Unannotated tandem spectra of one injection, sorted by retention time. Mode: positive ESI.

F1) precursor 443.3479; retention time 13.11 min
large (>20%): 108.0427	315.2250	375.8671	293.0271	315.2845	376.0935	100.0731	315.2978	345.9033	131.0881

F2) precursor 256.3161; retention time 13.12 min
large (>20%): 233.9041	226.8958	251.9076	233.9181	117.9584	115.9651	228.8938	95.0872	253.9071	193.9196

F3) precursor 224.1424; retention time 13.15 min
large (>20%): 165.0556	93.0695	91.0535	121.0656
small (<20%): 155.9710	132.9655	92.0597	102.0475	206.0809	114.9617

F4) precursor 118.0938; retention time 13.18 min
large (>20%): 96.1116	74.9355	86.0991	115.9630	75.0031	76.0234

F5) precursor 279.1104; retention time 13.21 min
large (>20%): 149.0231	219.0580	176.9804	210.9299	171.0373	174.0544	150.0276	254.9054	95.0032	173.0510

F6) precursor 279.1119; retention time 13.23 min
large (>20%): 149.0254	219.0595	176.9836	201.0428	109.0985	159.9663	173.0513	95.0042	254.8919	235.8934

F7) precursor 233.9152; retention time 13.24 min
large (>20%): 173.0958	133.9732	210.8740	228.9326	171.9506	176.9812	118.0910	192.9119	227.8736	228.8406

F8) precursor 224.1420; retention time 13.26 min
large (>20%): 165.0557	91.0540	93.0716	121.0648
small (<20%): 166.0571	103.0511	119.0471	179.9807	132.9671	81.0325

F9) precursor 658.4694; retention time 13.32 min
large (>20%): 246.0904	202.0997	184.0903	201.0929
small (<20%): 246.1142	247.0938	183.0808	596.4230	143.0275	118.0878

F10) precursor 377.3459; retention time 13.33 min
large (>20%): 157.1012	159.1212
small (<20%): 142.0773	95.0848	353.8361	155.0838	291.0172	141.0718	191.1100	253.2091

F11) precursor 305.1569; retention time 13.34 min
large (>20%): 193.0123	211.0247
small (<20%): 165.0188	194.0137	137.0239	109.0289	305.1585	212.0237	211.0468	81.0318

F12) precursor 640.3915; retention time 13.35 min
large (>20%): 337.2744	556.3033	188.0880	557.3011	122.0615	605.3275	197.0522	622.3384	338.2851
small (<20%): 425.9745
